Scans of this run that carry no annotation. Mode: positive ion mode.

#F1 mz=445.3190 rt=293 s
strong (>30%): 79.0599 91.0581 93.0751 95.0877 105.0743 119.0899 129.0741 131.0905 133.1011 141.0721 145.1061 147.1227 155.0908 157.1072 181.1064 183.1217 185.1365 197.1369 221.1351 222.1431 233.1427 241.1525
medium (5-30%): 115.0581 168.1027 171.1199 182.1129 208.1300 237.1668

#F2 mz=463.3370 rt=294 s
strong (>30%): 81.0733 91.0562 93.0733 95.0909 105.0728 119.0886 129.0766 131.0932 143.0925 145.1040 159.1228 169.1091 171.1263 183.1241 185.1379 195.1214 197.1360 199.1504 209.1387 307.2499
medium (5-30%): 79.0577 109.1043 117.0747 133.1058 135.1220 155.0887 167.0873 249.1723

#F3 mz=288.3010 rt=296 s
strong (>30%): 233.1627 249.1938
medium (5-30%): 175.0807 203.1129 204.1132 217.1248 250.2090
weak (<5%): 70.0660 85.1036 86.1080 104.0665 106.0894 121.1041 133.0717 133.1053 137.0586 142.0734 157.1030 159.0820 159.1171 160.0934 180.0263 209.9448 218.1293 219.1426 228.9356 234.1590 271.1833

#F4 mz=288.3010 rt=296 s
strong (>30%): 233.1606 249.1933
medium (5-30%): 88.0792 108.0524 117.0747 143.0949 145.0638 158.1055 173.1030 175.0801 175.1176 188.0843 189.1337 192.0899 192.1163 203.1052 203.1166 217.1308 218.1352 219.1458 250.1903
weak (<5%): 81.0760 106.0917 187.9111 200.9369 234.1607 246.1049 283.1795

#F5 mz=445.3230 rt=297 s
strong (>30%): 91.0575 93.0736 105.0740 107.0925 119.0894 133.1073 143.0872 144.0921 145.1073 155.0930 157.1062 197.1422 225.1697 277.1929
medium (5-30%): 95.0902 106.0704 121.1037 128.0678 129.0755 131.0882 142.0826 154.0794 169.1067 193.1049 209.1327 223.1508 251.1914 347.8456

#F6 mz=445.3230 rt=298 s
strong (>30%): 91.0586 93.0740 95.0898 105.0733 117.0750 128.0680 131.0899 133.1064 141.0739 143.0889 145.1053 157.1071 169.1050 182.1125 185.1402 194.1103 195.1176 348.8329
medium (5-30%): 77.0398 95.0476 129.0736 135.0865 146.1117 171.1237 183.1181 225.1701 237.1565 248.1516

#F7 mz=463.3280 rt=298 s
strong (>30%): 81.0709 93.0751 95.0865 105.0746 107.0899 117.0737 119.0896 128.0674 130.0768 131.0882 142.0828 143.0885 145.1064 149.1371 155.0900 157.1053 171.1244 181.1107 183.1260 185.1089 185.1366 195.1196 197.1382 218.1134 249.1786
medium (5-30%): 91.0578 173.1403 347.8215

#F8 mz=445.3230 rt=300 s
strong (>30%): 93.0740 105.0741 106.0800 117.0751 119.0899 131.0897 143.0904 145.1047 147.1218 155.0891 165.0690 167.0921 183.1222 221.1351
medium (5-30%): 91.0596 135.1210 144.0960 169.1018 171.1209 179.0890 193.1021 195.1289 199.1467 208.1166 211.1551 223.2009 237.1734 239.1902

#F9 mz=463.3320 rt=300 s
strong (>30%): 91.0585 93.0755 105.0748 107.0864 121.0679 133.1043 133.1598 143.0902 145.1015 147.1238 159.1188 169.1022 171.1229 183.1236 185.1391 195.1244 197.1409 209.1387 211.1586 365.8419
medium (5-30%): 109.1063 119.0875 142.0835 157.1053 173.1429 196.1301 223.1545 347.8254

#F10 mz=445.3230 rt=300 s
strong (>30%): 91.0576 93.0730 95.0891 105.0733 107.0867 119.0882 131.0891 143.0892 145.1077 147.1182 157.1080 182.1170 207.1193
medium (5-30%): 117.0732 121.1032 128.0651 146.1016 156.0895 169.1016 183.1177 184.1243 185.1396 209.1455 211.1532 213.1666 223.1528 235.1520 237.1722

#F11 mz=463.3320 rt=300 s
strong (>30%): 91.0574 93.0730 95.0902 105.0737 107.0879 113.0675 117.0732 129.0729 131.0870 133.1046 143.0906 145.1044 147.1232 155.0918 157.1030 169.1087 181.1070 183.1184 195.1253 197.1384 198.1399 199.1499 223.1491
medium (5-30%): 81.0748 119.0942 203.2034 209.1425 347.8270

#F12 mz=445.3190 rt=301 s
strong (>30%): 91.0591 93.0753 95.0889 105.0753 107.0906 117.0755 119.0875 129.0737 131.0888 133.1072 143.0910 145.1080 147.1193 155.0934 157.1095 169.1080 181.1043 183.1256 197.1423 199.1570 207.1240 209.1392 211.1576 386.3119
medium (5-30%): 121.1062 171.1222 195.1242 321.2076

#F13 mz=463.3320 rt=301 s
strong (>30%): 91.0585 93.0738 95.0911 105.0739 107.0879 119.0897 121.1061 131.0914 133.1063 141.0757 145.1062 146.1065 157.1091 159.1222 171.1225 182.1109 183.1219 185.1398 199.1570 211.1101 211.1520 235.1570
medium (5-30%): 79.0542 143.0898 161.1391 169.1062 195.1234 347.8301

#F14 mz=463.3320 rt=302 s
strong (>30%): 79.0570 91.0596 93.0742 95.0899 105.0765 109.0788 109.1041 119.0894 129.0765 131.0859 143.0831 145.1056 155.0915 169.1048 171.1231 175.1553 183.1198 196.1291 197.1351 199.1552 239.1779
medium (5-30%): 107.0895 133.1067 135.1203 159.1243 181.1054 187.1486 209.1413

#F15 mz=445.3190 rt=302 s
strong (>30%): 91.0587 93.0723 105.0743 107.0883 117.0725 133.1060 135.1216 143.0892 145.1063 159.1230 169.1044 181.1073 183.1221 185.1385 197.1372 209.1430 211.1563 223.1568
medium (5-30%): 79.0584 131.0945 155.0890 156.0926 171.1255 182.1129 195.1269 196.1255 232.1356 291.2245

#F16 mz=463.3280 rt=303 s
strong (>30%): 93.0737 95.0893 105.0747 117.0727 119.0907 129.0753 131.0918 133.1075 143.0913 145.1073 169.1052 171.1208 197.1396 209.1402
medium (5-30%): 91.0563 109.1043 121.1015 131.0555 142.0828 155.0886 157.1061 159.1250 183.1235 184.1223 185.1390 213.1728 221.1898 276.1098

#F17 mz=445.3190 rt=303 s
strong (>30%): 91.0557 93.0738 105.0744 107.0893 119.0885 128.0635 131.0909 133.1079 155.0927 157.1053 159.1233 169.1059 181.1053 185.1380 195.1212
medium (5-30%): 79.0604 81.0741 95.0907 143.0860 145.1069 171.1212 173.1385 196.1308 201.9470 221.1369 223.1600 261.1701 330.8346

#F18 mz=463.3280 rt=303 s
strong (>30%): 91.0584 95.0894 105.0737 129.0741 133.1042 144.0916 145.1068 159.1235 169.1037 173.1382 185.1355
medium (5-30%): 93.0746 107.0881 119.0923 128.0662 131.0872 142.0824 171.1256 175.0846 181.1075 183.1238 197.1400 199.1528 209.1389 223.1566 232.1267 239.1910 347.8214

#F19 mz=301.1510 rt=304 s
strong (>30%): 91.0589
medium (5-30%): 72.0959 77.0416 84.0871 88.0744 92.0613 95.0881 105.0280 105.0426 116.0377 129.0800 133.0137 142.9045 145.1069 165.0709 166.0806 172.2236 181.1096 182.9193 192.1099 192.9774 198.9383 200.8665 209.9068 236.8887 244.1713 256.1153
weak (<5%): 203.1339

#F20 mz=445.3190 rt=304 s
strong (>30%): 91.0587 93.0725 94.0734 95.0871 105.0767 119.0897 129.0753 130.0790 135.1193 143.0894 145.1074 155.0906 157.1082 181.1055 183.1225 185.1383 195.1200 198.1443 207.1184 209.1413 223.1532 347.8316
medium (5-30%): 81.0751 131.0906 169.1072 234.1441 237.1640 249.1679

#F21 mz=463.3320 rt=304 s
strong (>30%): 91.0601 93.0723 95.0909 105.0721 135.1286 143.0904 147.0892 155.0923 157.1058 159.1213 183.1197 185.1393 197.1398
medium (5-30%): 107.0857 128.0639 130.0775 131.0871 133.1030 141.0727 141.0964 145.1089 160.1311 165.0680 199.1534 222.1446 237.1703 252.1954 347.8301

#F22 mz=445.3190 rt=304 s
strong (>30%): 77.0443 91.0601 95.0877 105.0716 107.0925 131.0903 133.1040 143.0903 145.1065 161.1368 169.1084 171.1147 183.1235 197.1425
medium (5-30%): 81.0748 93.0725 119.0869 129.0746 132.0913 157.1049 159.1214 181.1103 184.1225 185.1342 193.1122 195.1282 236.8931 246.1380

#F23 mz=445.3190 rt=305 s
strong (>30%): 91.0585 93.0756 105.0739 143.0916 145.1057 169.1063 171.1229 181.1068 197.1333
medium (5-30%): 95.0897 107.0832 119.0898 129.0735 130.0815 131.0897 133.1071 147.1238 157.1062 167.0951 173.1363 182.1133 185.1401 195.1178 209.1382 221.1392 223.1561 275.1852 338.2254

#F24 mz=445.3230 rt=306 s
strong (>30%): 93.0756 105.0756 107.0885 117.0656 119.0893 121.1047 129.0734 131.0895 133.1054 143.0888 145.1028 155.0880 157.1044 169.1040 183.1225 197.1396 207.1164 209.1384 223.1581
medium (5-30%): 91.0584 95.0912 105.0673 127.0583 142.0826 145.1167 147.1259 184.1232 185.1390

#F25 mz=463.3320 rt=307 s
strong (>30%): 79.0559 91.0586 93.0743 105.0726 107.0918 119.0918 129.0749 131.0904 145.1058 147.1217 155.0913 157.1053 159.1226 169.1093 181.1015 183.1144 185.1399
medium (5-30%): 95.0910 135.1178 141.0740 142.0818 143.0917 173.1420 182.1171 184.1264 197.1364 223.1473 225.1709

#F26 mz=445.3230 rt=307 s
strong (>30%): 91.0567 93.0696 95.0903 105.0753 117.0748 119.0904 131.0911 133.1045 143.0933 145.1057 157.1094 171.1199 173.1393 183.1220 209.1384 219.1300
medium (5-30%): 79.0578 81.0752 115.0577 121.1037 170.1151 179.0849 181.1075 185.1430 235.1647 247.1506 261.1566 265.1972

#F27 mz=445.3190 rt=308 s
strong (>30%): 105.0745 117.0720 119.0903 129.0725 131.0918 133.1086 143.0919 157.1062 159.1235 181.1081 183.1231 197.1456 221.1415 321.1856
medium (5-30%): 91.0564 93.0722 95.0900 109.1064 115.0600 121.1055 128.0667 142.0827 155.0956 169.1048 170.1092 185.1366 196.1255 321.2177

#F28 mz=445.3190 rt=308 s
strong (>30%): 91.0581 93.0737 105.0737 117.0762 119.0892 129.0740 145.1069 155.0902 183.1238 195.1204
medium (5-30%): 79.0543 95.0889 106.0776 143.0947 147.1225 156.0965 157.1067 159.1233 169.1087 171.1192 196.1324 199.1516 221.1369 237.1675 248.1681 249.1769 275.1826 347.8198

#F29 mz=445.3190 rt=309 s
strong (>30%): 91.0572 93.0745 95.0897 105.0732 119.0918 131.0764 131.0915 133.1037 143.0876 145.1037 155.0922 157.1063 159.1212 169.1047 171.1255 181.1049 183.1211 185.1372 195.1228 223.1526
medium (5-30%): 81.0756 121.1072 167.0952 182.1019 182.1154 200.1628 213.1680 273.1594

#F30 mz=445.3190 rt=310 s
strong (>30%): 91.0591 95.0901 105.0759 117.0754 119.0908 131.0897 131.1037 133.1051 135.1218 143.0918 145.1087 156.0947 157.1085 159.1247 171.1195 181.1047 183.1218 195.1233
medium (5-30%): 77.0390 106.0775 115.0603 129.0749 144.1026 193.1074 207.1225 225.1729 249.1761 263.1849

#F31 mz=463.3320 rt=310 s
strong (>30%): 91.0578 93.0733 95.0897 105.0743 107.0892 119.0885 133.0917 133.1062 141.0722 143.0864 145.1053 156.0963 157.1090 169.1077 183.1214 185.1436 195.1229 209.1374 211.1507 225.1622
medium (5-30%): 129.0746 131.0896 147.1260 171.1240 174.1410 181.1070 187.1491 197.1449

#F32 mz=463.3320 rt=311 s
strong (>30%): 81.0726 91.0569 93.0723 95.0887 105.0728 107.0899 117.0738 119.0883 128.0659 129.0786 131.0875 143.0942 145.1089 155.0886 171.1234 183.1192 187.1539 199.1551 209.1427 211.1538 225.1763
medium (5-30%): 113.0599 153.0777 157.1097 187.1234 197.1369 235.1576 239.1887

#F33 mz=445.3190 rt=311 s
strong (>30%): 91.0564 93.0757 105.0752 107.0928 117.0735 119.0894 128.0665 129.0733 131.0907 133.1045 145.1074 147.1255 155.0903 169.1100 171.1222 183.1221 235.1579
medium (5-30%): 121.1057 143.0915 144.0937 157.1028 167.0910 199.1491 206.1109 209.0255 221.1423 223.1572 347.8358

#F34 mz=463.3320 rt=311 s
strong (>30%): 91.0559 93.0730 95.0890 105.0736 107.0883 117.0769 119.0904 131.0884 133.1031 142.0829 143.0932 169.1071 171.1210 183.1176 185.1366 195.1198
medium (5-30%): 79.0594 120.0921 128.0654 147.1220 155.0899 157.1060 159.1261 167.0934 172.1300 182.1139 237.1711 347.8334

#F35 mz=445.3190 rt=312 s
strong (>30%): 91.0587 93.0702 105.0744 107.0891 117.0737 131.0901 143.0914 145.1087 155.0904 169.1064 171.1219
medium (5-30%): 79.0589 81.0746 95.0886 119.0911 133.1077 142.0820 147.1212 156.0999 157.1093 181.1048 183.1190 185.1383 187.1522 197.1405 209.1371 239.1952 251.1847

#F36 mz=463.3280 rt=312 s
strong (>30%): 77.0409 79.0549 91.0582 95.0904 105.0747 107.0900 119.0879 129.0733 131.0891 133.1058 143.0913 145.1065 157.1051 169.1088 171.1212 181.1048 183.1253 195.1214 222.1398
medium (5-30%): 109.1055 120.0918 155.0907 185.1336 211.1538 219.1149 267.2191 347.8334 365.8380

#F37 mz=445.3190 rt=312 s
strong (>30%): 79.0579 91.0577 93.0734 95.0937 105.0731 107.0896 119.0908 129.0754 131.0891 133.1059 143.0931 145.1078 155.0853 157.1048 159.1215 171.1221 193.1062 195.1196 197.1384 199.1481 223.1569 250.1788
medium (5-30%): 81.0718 115.0572 121.1075 161.1369 183.1271 261.1669

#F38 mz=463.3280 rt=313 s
strong (>30%): 93.0730 105.0722 117.0744 119.0905 131.0900 133.1072 143.0924 145.1069 159.1230 169.1087
medium (5-30%): 91.0559 95.0884 107.0922 129.0785 147.0874 147.1187 157.1073 165.0746 167.0861 171.1237 183.1188 187.1522 195.1252 210.1291 211.1585 221.1438 253.1954 347.8202

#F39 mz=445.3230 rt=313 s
strong (>30%): 91.0595 93.0741 95.0892 105.0744 119.0892 143.0915 145.1068 157.1072 159.1234 169.1052 171.1195 183.1217 195.1239 197.1375
medium (5-30%): 79.0581 81.0757 107.0886 117.0690 129.0731 131.0906 155.0914 193.1128 205.2112 235.1528 237.1704 265.2050 430.2676 445.3213

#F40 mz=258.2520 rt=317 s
strong (>30%): 230.2558
medium (5-30%): 115.0566 118.0801 120.9474 129.0587 131.0849 136.9352 157.1037 178.9165 190.1092 198.9366 203.0927 212.2353 212.2498 213.2426 214.0620 216.1017 216.9533 231.2551 240.2429
weak (<5%): 186.1140

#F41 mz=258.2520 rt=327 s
strong (>30%): 72.0490 212.2465 230.2522 240.2411
medium (5-30%): 57.0732 68.9253 70.0758 71.0859 71.0958 82.0704 85.1062 95.0964 130.0687 136.9371 140.9221 143.0943 149.0874 156.9657 169.1014 171.1230 175.9351 182.9175 198.9339 213.2386 231.2621 241.2398

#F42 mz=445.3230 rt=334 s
strong (>30%): 79.0572 91.0599 93.0724 105.0731 117.0739 119.0900 131.0900 143.0897 145.1071 156.0890 157.1051 159.1228 169.1040 181.1050 182.1118 183.1208 185.1393 197.1409 221.1388 275.1836
medium (5-30%): 107.0891 121.1101 133.1065 161.1389 163.0766 179.0914 195.1232 196.1339

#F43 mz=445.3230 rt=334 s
strong (>30%): 91.0572 93.0688 95.0885 105.0747 107.0881 115.0600 129.0715 131.0905 133.1075 145.1081 155.0927 157.1077 169.1033 171.1216 180.0997 183.1219 209.1405 211.1492
medium (5-30%): 121.0682 141.0802 143.0896 167.0911 185.1392 186.1397 197.1378 207.1264 223.1596 331.2595

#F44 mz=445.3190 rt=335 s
strong (>30%): 91.0589 93.0759 95.0893 105.0751 117.0727 119.0911 129.0747 131.0917 133.1039 143.0909 145.1066 153.0741 155.0884 156.0983 157.0995 159.1211 167.0887 169.1054 171.1233 183.1203 192.0935 195.1231 209.1444 275.1826
medium (5-30%): 81.0745 180.0949 182.1090 211.1510

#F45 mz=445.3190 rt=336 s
strong (>30%): 91.0586 93.0745 95.0883 105.0742 107.0903 117.0735 119.0895 128.0649 129.0752 133.1046 145.1056 155.0892 157.1050 159.1220 169.1085 195.1168 197.1354 209.1420 237.1659 304.2086
medium (5-30%): 81.0743 171.1229 173.1384 183.1197 184.1309 185.1367 223.1574 385.3017

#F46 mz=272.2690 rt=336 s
strong (>30%): 230.2549
medium (5-30%): 86.0615 87.0473 193.9348 212.2459 231.2626
weak (<5%): 62.0621 71.0884 85.1068 132.9105 254.2572

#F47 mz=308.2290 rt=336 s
strong (>30%): 209.8797
medium (5-30%): 207.8885 210.8852 211.8579 227.8893 227.9002 227.9102 228.8884
weak (<5%): 107.0611 192.8761 207.8775 211.8792 245.8867 245.8994 250.9130 264.2686

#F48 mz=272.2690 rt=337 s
strong (>30%): 212.2453 230.2534
medium (5-30%): 86.0657 87.0489 213.2450 231.2600
weak (<5%): 148.9188 254.2550

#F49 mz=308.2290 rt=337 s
strong (>30%): 209.8793 227.8932
medium (5-30%): 192.8734 207.8822 210.8861 228.8931
weak (<5%): 85.0314 135.0870 155.0921 161.1703 208.8779 211.8798 245.9028 250.9074 286.9291

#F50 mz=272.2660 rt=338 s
strong (>30%): 212.2442 230.2543
medium (5-30%): 86.0629 87.0473 213.2463 231.2589 254.2529
weak (<5%): 71.0931 131.9238

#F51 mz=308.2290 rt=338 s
strong (>30%): 209.8799 227.8909
medium (5-30%): 210.8822 211.8781 250.9069
weak (<5%): 115.0453 145.0690 198.9323 228.8917 230.9085 237.1866 245.8867 245.9007 248.9084 268.9169
